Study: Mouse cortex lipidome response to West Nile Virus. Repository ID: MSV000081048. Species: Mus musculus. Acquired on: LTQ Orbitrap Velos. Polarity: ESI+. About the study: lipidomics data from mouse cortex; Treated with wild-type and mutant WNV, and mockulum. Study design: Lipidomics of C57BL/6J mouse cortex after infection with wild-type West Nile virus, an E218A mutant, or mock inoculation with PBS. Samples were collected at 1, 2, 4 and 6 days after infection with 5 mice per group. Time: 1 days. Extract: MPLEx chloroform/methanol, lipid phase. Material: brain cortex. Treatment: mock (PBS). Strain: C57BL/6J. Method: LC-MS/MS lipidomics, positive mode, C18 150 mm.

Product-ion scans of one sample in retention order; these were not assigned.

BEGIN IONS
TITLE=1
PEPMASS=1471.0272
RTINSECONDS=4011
1453.090 72
1452.227 45
1435.089 72
1425.659 36
1272.986 47
1208.956 82
1019.859 52
895.524 57
873.463 76
871.422 100
848.624 40
845.413 37
843.516 44
597.762 60
END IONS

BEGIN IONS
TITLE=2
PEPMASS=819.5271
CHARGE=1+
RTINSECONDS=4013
803.810 50
803.098 25
800.898 67
775.264 57
756.887 50
722.305 21
721.684 100
648.073 16
631.579 58
621.507 38
599.346 60
567.064 17
467.507 32
275.304 32
END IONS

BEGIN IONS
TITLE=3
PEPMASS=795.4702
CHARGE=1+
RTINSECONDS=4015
778.263 40
777.218 12
697.737 8
654.542 27
633.595 21
615.732 53
614.712 19
421.465 100
403.392 35
340.068 13
265.183 8
264.233 26
237.105 6
197.085 26
END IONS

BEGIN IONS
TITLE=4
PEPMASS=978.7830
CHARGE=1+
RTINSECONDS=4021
962.078 80
960.933 100
935.675 88
923.881 45
922.109 33
919.736 61
917.562 31
889.712 37
740.752 61
681.775 26
658.455 27
551.261 58
549.469 39
534.728 37
END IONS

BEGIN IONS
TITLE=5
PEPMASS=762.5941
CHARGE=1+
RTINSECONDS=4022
719.502 4
185.078 8
184.001 100
END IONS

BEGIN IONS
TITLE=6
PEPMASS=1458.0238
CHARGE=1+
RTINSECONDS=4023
1458.014 100
1440.446 19
1399.615 11
1378.262 21
1303.907 11
1291.084 12
1177.249 11
1173.761 24
858.549 20
851.575 10
849.668 18
803.646 15
627.582 10
577.675 11
END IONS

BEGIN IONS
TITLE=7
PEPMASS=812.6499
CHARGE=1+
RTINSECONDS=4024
795.760 55
795.035 29
794.055 22
777.713 20
754.510 32
753.650 22
725.616 36
714.590 28
650.803 41
632.659 88
627.647 100
605.589 27
197.117 21
184.041 59
END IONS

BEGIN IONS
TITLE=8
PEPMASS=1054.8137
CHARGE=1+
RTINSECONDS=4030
1025.014 45
998.736 97
995.151 56
994.548 48
923.339 91
872.543 83
788.798 58
760.237 53
603.686 57
588.409 100
544.495 72
472.469 49
442.233 66
280.253 83
END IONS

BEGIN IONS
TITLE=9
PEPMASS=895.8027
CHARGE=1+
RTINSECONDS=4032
878.925 86
877.916 100
839.767 19
836.749 42
688.719 17
585.613 46
569.131 31
567.401 48
549.491 25
527.522 19
511.849 25
498.395 17
451.457 18
185.194 31
END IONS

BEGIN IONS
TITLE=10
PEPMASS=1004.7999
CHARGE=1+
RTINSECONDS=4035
1004.802 100
987.098 66
986.058 32
944.840 70
943.856 29
821.811 18
766.588 33
740.726 26
667.785 22
605.771 22
504.351 24
478.389 24
465.502 23
396.317 22
END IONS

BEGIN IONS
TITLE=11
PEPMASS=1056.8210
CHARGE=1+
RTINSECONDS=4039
1038.892 100
1030.743 20
1017.731 46
981.687 37
959.973 38
923.807 29
800.768 22
560.717 10
422.458 15
END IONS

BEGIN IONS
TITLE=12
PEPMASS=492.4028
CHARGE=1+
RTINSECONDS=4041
475.416 7
447.362 100
END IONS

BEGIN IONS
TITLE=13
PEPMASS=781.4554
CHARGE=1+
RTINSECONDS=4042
763.877 60
736.625 19
709.857 23
699.854 27
619.703 24
603.624 22
602.734 25
601.671 100
600.682 46
427.341 18
393.305 20
390.444 30
347.261 24
264.271 23
END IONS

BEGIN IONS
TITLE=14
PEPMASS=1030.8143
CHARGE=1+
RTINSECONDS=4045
1022.825 12
1013.099 11
1012.148 18
971.824 15
970.875 100
969.868 18
776.492 8
766.721 21
765.523 10
748.850 8
694.694 15
649.633 11
633.522 10
339.160 7
END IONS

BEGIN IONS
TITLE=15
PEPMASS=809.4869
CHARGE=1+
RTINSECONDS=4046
791.891 56
784.153 10
773.828 16
714.643 9
647.657 55
631.851 7
629.736 100
628.807 14
561.743 7
529.450 18
414.270 8
413.460 7
305.226 6
262.245 12
END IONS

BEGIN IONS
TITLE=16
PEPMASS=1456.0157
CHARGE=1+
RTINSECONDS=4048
1438.291 4
880.489 5
879.536 32
878.605 100
877.586 45
853.635 19
852.573 76
851.498 62
605.547 9
604.660 13
603.578 21
579.520 14
578.546 22
577.551 17
END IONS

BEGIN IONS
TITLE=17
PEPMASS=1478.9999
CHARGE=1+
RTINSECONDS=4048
902.534 14
901.536 21
878.503 47
877.514 100
876.535 47
875.558 99
874.696 6
857.597 6
852.593 7
851.605 19
604.641 15
603.600 38
602.563 17
601.486 34
END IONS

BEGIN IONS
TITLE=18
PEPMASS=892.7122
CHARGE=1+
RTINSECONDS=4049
875.239 67
849.734 32
847.903 50
820.941 53
789.755 31
769.693 62
716.996 52
686.724 44
676.658 36
674.764 61
634.547 59
470.529 100
333.206 56
226.231 89
END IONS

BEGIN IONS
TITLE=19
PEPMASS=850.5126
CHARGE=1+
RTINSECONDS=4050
833.791 100
832.594 68
814.932 24
793.706 24
665.715 46
576.571 89
535.596 35
521.497 44
479.492 55
465.424 38
451.509 35
437.366 32
423.502 26
409.325 33
END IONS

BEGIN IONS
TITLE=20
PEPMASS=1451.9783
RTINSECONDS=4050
901.591 4
877.573 100
876.607 8
875.606 33
874.579 7
851.546 30
850.614 7
849.465 87
831.601 5
603.593 30
601.518 9
577.615 8
575.536 35
END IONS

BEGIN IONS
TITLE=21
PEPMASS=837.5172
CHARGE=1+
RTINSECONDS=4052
819.929 100
795.891 14
697.855 70
658.703 10
653.651 9
368.182 17
236.075 21
END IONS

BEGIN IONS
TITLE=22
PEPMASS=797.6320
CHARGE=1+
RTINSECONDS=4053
797.633 100
766.617 4
199.086 7
198.084 34
197.080 73
123.117 3
109.101 4
95.085 3
END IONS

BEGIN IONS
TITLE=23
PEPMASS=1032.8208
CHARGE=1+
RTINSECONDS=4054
1015.991 95
1014.944 100
1013.913 48
993.393 91
990.081 46
972.798 54
953.826 38
892.718 49
886.560 40
847.799 80
642.564 64
581.393 59
563.397 50
422.364 58
END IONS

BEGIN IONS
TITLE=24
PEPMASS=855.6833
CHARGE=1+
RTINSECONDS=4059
838.874 79
837.921 100
820.851 21
797.770 35
795.842 27
792.683 56
757.519 24
722.632 21
692.688 38
536.548 82
480.697 24
480.026 26
413.331 33
329.341 23
END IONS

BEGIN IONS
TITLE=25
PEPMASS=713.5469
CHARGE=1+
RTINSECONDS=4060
696.623 17
695.795 37
695.152 17
681.692 28
631.552 12
630.656 16
552.622 24
529.614 14
517.577 15
496.499 17
440.442 17
439.508 21
237.152 12
197.047 100
END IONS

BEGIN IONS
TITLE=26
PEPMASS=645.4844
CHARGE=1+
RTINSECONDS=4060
627.489 11
613.508 22
589.529 9
563.424 11
549.487 9
535.363 10
521.321 6
509.476 5
495.419 7
467.298 7
461.438 9
449.461 12
435.420 9
196.992 100
END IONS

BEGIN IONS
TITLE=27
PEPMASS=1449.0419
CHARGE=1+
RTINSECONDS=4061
900.487 85
899.589 23
881.315 32
874.521 49
873.442 74
872.570 100
871.513 81
855.453 24
853.610 26
852.542 62
850.707 22
849.620 61
825.620 23
575.738 32
END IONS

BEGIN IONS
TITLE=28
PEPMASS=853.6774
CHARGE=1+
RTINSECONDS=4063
836.767 100
835.635 79
810.977 79
796.188 75
790.789 19
779.703 31
765.542 35
764.903 15
755.556 80
641.948 58
587.326 75
467.354 16
368.451 21
351.174 23
END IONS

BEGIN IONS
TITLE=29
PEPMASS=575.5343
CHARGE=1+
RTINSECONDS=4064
575.526 100
558.092 7
502.609 3
391.202 5
287.112 5
266.188 4
265.171 30
263.290 3
237.216 15
197.101 10
151.121 5
149.113 5
135.042 10
121.082 4
END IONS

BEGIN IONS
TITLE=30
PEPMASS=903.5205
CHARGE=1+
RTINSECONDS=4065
903.525 100
463.122 6
426.078 3
382.162 2
381.153 2
360.032 2
358.016 18
356.015 2
314.099 12
249.111 6
246.037 30
244.037 4
184.073 3
177.974 6
END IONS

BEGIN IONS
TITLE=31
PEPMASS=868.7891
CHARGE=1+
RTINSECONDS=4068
852.249 90
848.946 100
823.755 63
814.718 74
810.761 90
809.603 66
784.471 89
781.790 89
770.456 99
677.690 66
585.553 100
481.309 71
416.311 72
207.933 93
END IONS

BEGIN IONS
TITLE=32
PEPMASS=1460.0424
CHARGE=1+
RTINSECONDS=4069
1442.373 100
1427.392 41
1324.744 50
1176.301 56
1120.062 49
877.655 50
857.491 54
853.671 44
835.574 97
833.576 86
671.604 47
631.348 49
578.587 64
577.753 47
END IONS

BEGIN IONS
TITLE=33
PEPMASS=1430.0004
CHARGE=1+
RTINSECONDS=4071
1403.292 7
1311.285 6
1298.319 16
962.078 6
827.195 6
579.526 22
578.518 41
577.518 33
348.134 7
284.032 6
275.972 9
274.969 100
256.957 13
95.086 6
END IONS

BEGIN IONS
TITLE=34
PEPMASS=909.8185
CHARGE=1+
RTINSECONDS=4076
892.923 70
891.957 100
885.633 15
881.306 42
867.043 16
846.888 79
833.795 21
706.967 16
692.597 20
650.644 72
649.625 34
627.526 14
496.606 14
305.358 18
END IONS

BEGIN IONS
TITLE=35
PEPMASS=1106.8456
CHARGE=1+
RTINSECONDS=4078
1089.988 15
1089.114 100
1047.944 43
923.970 19
820.721 87
805.730 15
802.687 27
778.468 15
777.424 20
746.642 20
744.670 17
544.360 14
528.295 14
291.339 15
END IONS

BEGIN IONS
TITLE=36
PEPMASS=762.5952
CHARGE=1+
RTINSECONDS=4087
185.053 8
183.989 100
END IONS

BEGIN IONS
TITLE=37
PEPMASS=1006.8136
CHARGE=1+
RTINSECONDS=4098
989.078 100
988.208 45
951.905 31
932.285 22
867.234 25
751.959 15
739.628 20
724.592 13
616.645 44
612.633 12
605.049 16
479.262 23
478.255 23
359.304 15
END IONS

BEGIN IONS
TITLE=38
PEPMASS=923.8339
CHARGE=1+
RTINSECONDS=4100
905.985 26
895.483 13
869.988 27
825.946 14
728.139 35
650.623 44
649.628 100
644.180 16
643.213 15
627.820 17
595.763 18
584.291 14
520.521 17
206.017 14
END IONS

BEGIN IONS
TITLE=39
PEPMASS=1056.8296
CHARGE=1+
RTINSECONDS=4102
1038.965 6
997.899 100
997.090 24
873.852 18
872.917 5
792.734 7
END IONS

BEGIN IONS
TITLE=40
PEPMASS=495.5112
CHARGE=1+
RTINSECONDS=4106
475.488 12
440.174 16
439.203 100
411.482 13
383.375 17
369.419 13
355.414 18
341.376 15
327.356 17
313.347 15
299.365 15
285.334 10
257.235 14
243.299 9
END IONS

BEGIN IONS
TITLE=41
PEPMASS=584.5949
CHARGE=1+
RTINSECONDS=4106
460.926 18
432.458 43
398.870 16
314.087 18
294.304 17
249.911 21
220.088 100
162.804 16
124.092 19
107.043 21
END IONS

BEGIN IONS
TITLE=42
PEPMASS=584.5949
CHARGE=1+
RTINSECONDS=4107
566.520 100
540.381 13
527.723 14
511.189 11
506.617 19
486.957 12
439.206 14
424.440 19
416.356 14
397.001 13
389.349 16
285.305 22
220.937 14
199.107 13
END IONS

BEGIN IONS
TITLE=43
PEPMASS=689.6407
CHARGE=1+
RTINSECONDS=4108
671.771 71
670.836 22
659.805 8
615.743 22
425.423 51
409.428 7
407.448 8
351.350 25
333.349 16
321.352 26
265.226 100
247.278 19
151.099 5
149.119 6
END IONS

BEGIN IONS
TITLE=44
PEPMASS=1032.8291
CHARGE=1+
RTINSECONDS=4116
999.825 25
972.867 71
971.871 20
849.950 13
848.570 15
794.696 18
776.481 15
768.628 100
750.665 19
729.510 17
613.802 18
612.560 12
504.484 35
478.423 13
END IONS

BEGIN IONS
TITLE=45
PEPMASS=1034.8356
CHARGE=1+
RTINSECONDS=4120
1016.980 23
1016.042 10
769.710 8
729.470 5
634.699 38
618.722 8
616.707 100
604.765 6
602.758 4
415.220 5
401.377 18
383.359 29
264.231 8
239.227 6
END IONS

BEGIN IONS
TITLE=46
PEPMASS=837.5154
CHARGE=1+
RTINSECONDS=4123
821.811 58
820.821 100
795.560 31
794.469 36
791.641 87
779.634 48
761.647 84
740.653 36
676.799 26
658.683 54
655.657 42
653.724 49
463.822 30
184.139 34
END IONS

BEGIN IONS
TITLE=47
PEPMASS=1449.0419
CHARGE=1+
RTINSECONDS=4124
900.463 76
899.492 100
876.534 29
874.594 81
873.530 90
872.578 99
871.491 56
851.515 70
850.662 87
849.552 54
848.492 31
823.557 47
626.556 32
575.627 29
END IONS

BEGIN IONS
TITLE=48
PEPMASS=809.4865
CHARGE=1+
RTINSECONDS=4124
264.268 4
210.113 4
185.077 13
184.073 100
END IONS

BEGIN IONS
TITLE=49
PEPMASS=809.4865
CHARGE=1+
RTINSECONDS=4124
791.871 28
750.630 13
714.156 6
711.805 11
693.519 5
647.650 59
631.761 22
629.714 100
629.048 19
617.626 9
597.567 10
566.134 7
389.245 7
235.958 6
END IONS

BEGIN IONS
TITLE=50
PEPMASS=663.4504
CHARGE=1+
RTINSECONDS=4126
551.328 15
495.265 100
439.203 45
383.139 9
END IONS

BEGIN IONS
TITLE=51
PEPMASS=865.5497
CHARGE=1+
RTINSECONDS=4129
847.697 74
838.662 42
835.464 18
829.789 52
821.750 100
819.925 11
807.494 30
664.664 28
602.916 38
496.452 47
455.271 11
368.259 15
END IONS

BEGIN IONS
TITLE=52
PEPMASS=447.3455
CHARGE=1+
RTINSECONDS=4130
429.498 10
331.366 4
307.220 22
289.139 100
288.340 12
141.064 58
END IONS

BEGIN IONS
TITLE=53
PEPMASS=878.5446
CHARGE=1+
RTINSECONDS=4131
861.142 5
860.081 7
835.551 6
818.732 5
622.704 6
621.224 5
604.549 100
603.388 13
598.484 6
595.681 25
541.515 9
521.771 5
357.390 9
332.113 7
END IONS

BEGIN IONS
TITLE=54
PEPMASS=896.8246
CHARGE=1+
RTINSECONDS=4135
879.023 100
876.222 76
870.144 59
869.005 59
853.888 34
839.501 33
833.476 42
799.044 36
656.610 44
580.687 42
569.821 61
531.561 44
445.336 36
199.006 39
END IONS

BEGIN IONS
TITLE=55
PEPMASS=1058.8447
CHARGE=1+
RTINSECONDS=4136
1041.032 42
1000.003 25
820.792 28
802.629 32
794.546 29
730.504 48
632.583 26
631.577 47
615.754 31
614.705 100
613.581 68
612.686 29
265.221 47
264.210 79
END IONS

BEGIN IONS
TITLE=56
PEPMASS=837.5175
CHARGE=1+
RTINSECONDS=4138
820.559 18
652.480 11
463.475 100
445.490 48
339.995 10
END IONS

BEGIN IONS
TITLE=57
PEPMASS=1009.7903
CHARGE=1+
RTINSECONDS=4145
186.077 12
185.077 25
184.073 100
125.000 5
END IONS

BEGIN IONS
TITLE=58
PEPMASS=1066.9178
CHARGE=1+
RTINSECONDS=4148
1061.396 9
1049.114 100
1048.373 27
1007.790 19
1005.168 20
978.411 8
963.229 8
938.080 8
917.559 9
842.477 8
807.044 8
803.122 8
782.021 13
762.464 8
END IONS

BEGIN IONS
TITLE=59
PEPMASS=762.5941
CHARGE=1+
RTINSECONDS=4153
184.992 7
183.983 100
END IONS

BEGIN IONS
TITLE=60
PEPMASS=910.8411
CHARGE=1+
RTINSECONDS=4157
893.964 83
893.251 100
891.997 49
867.713 26
853.135 21
771.363 37
767.991 21
742.776 24
658.974 24
658.344 22
646.504 28
606.397 38
452.783 40
285.248 26
END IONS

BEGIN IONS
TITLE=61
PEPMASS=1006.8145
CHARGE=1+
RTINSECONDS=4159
988.887 66
988.049 100
969.743 59
963.908 48
947.813 37
946.928 89
880.081 37
873.757 68
750.702 40
749.641 29
723.894 41
627.951 47
606.772 77
587.587 30
END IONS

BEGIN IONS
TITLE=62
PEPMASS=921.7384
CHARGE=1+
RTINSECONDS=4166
904.903 55
904.179 23
886.803 6
650.586 15
647.419 7
602.784 12
600.665 11
599.624 10
576.672 100
575.601 75
516.144 6
480.485 8
479.549 11
452.471 7
END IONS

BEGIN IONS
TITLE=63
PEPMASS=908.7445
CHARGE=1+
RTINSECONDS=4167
904.932 53
893.825 54
890.154 100
880.894 16
873.289 89
849.891 48
848.904 61
826.062 19
824.826 68
822.470 53
789.989 38
657.486 28
311.288 19
289.158 39
END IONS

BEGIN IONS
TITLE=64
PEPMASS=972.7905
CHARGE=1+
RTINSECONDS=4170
955.813 100
954.768 19
937.902 8
673.609 14
672.538 10
651.567 45
650.579 41
649.661 9
627.617 69
626.556 91
625.587 21
340.226 10
339.273 10
END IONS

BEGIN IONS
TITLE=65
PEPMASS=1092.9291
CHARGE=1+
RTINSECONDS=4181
1075.257 100
1057.260 12
1056.633 13
1032.806 28
951.944 14
909.855 17
908.657 20
903.811 18
891.969 14
854.045 14
832.327 13
693.771 23
658.985 22
458.298 12
END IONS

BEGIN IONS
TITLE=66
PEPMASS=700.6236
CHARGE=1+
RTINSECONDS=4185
692.846 35
642.341 38
510.353 32
467.140 33
404.821 27
319.119 27
221.082 34
185.161 31
123.116 46
109.101 100
97.101 53
95.086 67
END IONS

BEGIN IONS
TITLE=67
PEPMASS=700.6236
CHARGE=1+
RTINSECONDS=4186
684.639 7
683.644 100
682.629 20
END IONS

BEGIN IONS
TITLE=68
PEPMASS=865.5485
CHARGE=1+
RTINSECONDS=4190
848.367 24
491.501 100
473.535 57
339.971 12
END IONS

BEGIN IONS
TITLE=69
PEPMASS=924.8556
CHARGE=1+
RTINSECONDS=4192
670.568 16
669.641 42
645.550 8
622.527 28
621.550 100
599.547 5
597.493 6
END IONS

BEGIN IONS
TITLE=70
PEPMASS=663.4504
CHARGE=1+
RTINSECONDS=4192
551.328 13
495.265 100
439.203 48
383.140 10
END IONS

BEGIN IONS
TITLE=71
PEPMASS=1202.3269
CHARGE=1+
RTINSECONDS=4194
1186.285 33
1185.196 31
1170.203 21
504.180 36
503.111 72
430.076 43
429.097 100
356.100 26
355.093 69
342.032 23
341.085 45
325.001 16
281.104 69
266.997 15
END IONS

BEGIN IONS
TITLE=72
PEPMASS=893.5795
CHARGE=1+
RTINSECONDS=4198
875.870 72
874.784 100
872.880 18
856.794 45
854.866 22
835.758 40
834.799 40
821.829 23
781.466 21
736.796 23
472.059 27
385.372 26
263.292 28
256.140 22
END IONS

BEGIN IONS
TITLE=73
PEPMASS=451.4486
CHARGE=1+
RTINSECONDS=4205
434.353 8
433.387 13
397.377 100
379.414 10
377.312 12
227.251 5
END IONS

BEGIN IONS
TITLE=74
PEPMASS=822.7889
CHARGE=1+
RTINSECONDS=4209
696.482 41
670.617 36
619.639 36
551.491 87
550.488 79
549.483 100
310.965 39
184.072 78
173.003 33
147.908 37
121.102 56
113.932 34
109.054 39
95.085 44
END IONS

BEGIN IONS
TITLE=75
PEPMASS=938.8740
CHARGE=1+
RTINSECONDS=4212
921.858 40
920.883 100
919.934 88
910.784 36
902.946 44
894.172 39
850.809 40
683.480 29
655.483 73
654.534 33
631.664 41
630.514 53
390.109 30
291.265 47
END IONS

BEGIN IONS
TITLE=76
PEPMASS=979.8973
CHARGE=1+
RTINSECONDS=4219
961.409 5
696.622 8
695.566 31
694.528 68
693.578 24
675.634 18
674.607 42
673.587 18
652.557 5
651.672 29
650.582 100
649.520 42
END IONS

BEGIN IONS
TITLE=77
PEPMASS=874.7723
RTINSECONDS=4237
857.803 100
857.085 9
603.624 6
601.564 31
600.586 19
599.643 6
575.623 10
553.520 96
552.572 83
551.774 29
314.335 4
288.312 5
287.226 8
END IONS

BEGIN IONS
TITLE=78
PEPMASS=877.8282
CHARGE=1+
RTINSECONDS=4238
622.552 29
621.534 100
599.621 5
574.610 12
573.535 58
551.632 7
327.260 4
END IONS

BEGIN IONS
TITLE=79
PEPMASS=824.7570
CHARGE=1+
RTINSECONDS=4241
807.881 35
683.728 5
662.749 4
644.730 12
579.687 25
578.543 19
553.560 58
552.578 56
551.553 100
550.619 65
549.564 20
525.512 41
524.528 46
523.613 24
END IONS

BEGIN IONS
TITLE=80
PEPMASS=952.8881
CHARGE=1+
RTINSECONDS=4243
669.526 62
649.500 100
END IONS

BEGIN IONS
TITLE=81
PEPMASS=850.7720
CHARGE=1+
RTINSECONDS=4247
850.766 39
833.805 43
605.623 6
604.689 6
579.599 69
578.586 59
577.581 100
576.571 67
575.552 15
553.570 41
552.548 39
551.556 68
550.551 58
549.497 20
END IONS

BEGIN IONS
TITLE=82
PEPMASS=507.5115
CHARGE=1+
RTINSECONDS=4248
453.532 100
435.444 5
433.509 26
417.330 5
415.443 4
265.243 4
END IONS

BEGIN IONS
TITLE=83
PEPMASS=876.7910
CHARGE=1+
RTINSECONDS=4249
859.813 100
841.804 14
621.534 13
605.618 18
604.579 18
603.559 76
602.571 46
601.576 13
579.574 53
578.565 53
577.563 85
576.565 66
575.599 20
573.525 10
END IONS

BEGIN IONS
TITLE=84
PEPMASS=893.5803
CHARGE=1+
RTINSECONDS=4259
876.703 9
875.874 6
519.515 100
502.184 4
501.501 63
339.970 9
END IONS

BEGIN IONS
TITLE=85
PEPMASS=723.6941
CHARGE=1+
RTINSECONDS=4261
723.690 65
707.493 22
706.488 100
705.610 44
688.178 13
681.570 38
664.412 10
663.567 9
626.659 29
625.584 59
600.423 13
599.584 34
364.207 61
361.276 27
END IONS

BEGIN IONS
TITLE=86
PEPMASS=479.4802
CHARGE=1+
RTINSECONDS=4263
426.464 4
425.455 100
407.469 6
405.451 20
389.406 5
387.426 5
END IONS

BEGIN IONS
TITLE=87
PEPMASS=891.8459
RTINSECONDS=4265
873.935 37
861.698 36
833.288 61
777.777 61
640.358 41
636.570 58
621.598 63
608.404 38
561.690 81
560.668 35
553.823 100
535.615 90
532.347 46
515.606 37
END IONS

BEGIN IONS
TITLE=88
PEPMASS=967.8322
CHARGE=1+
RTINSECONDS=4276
958.246 16
951.052 36
950.092 100
949.164 74
947.861 14
932.078 16
925.332 13
920.903 12
910.938 30
907.857 15
880.363 23
869.819 19
712.678 17
660.436 14
END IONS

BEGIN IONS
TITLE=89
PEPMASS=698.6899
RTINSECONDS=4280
682.690 34
681.728 46
680.889 41
601.561 39
480.583 42
467.519 32
453.484 100
452.511 77
451.487 40
425.417 62
312.354 44
311.326 30
284.226 60
283.180 30
END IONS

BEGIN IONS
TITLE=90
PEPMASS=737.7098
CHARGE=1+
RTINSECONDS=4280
186.077 31
185.077 40
184.073 100
END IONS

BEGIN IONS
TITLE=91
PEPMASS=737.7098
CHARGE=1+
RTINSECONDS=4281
720.569 96
719.668 68
702.887 39
695.312 20
694.468 17
693.052 16
680.486 17
679.601 16
677.516 19
639.506 26
549.425 18
529.442 16
185.100 31
184.036 100
END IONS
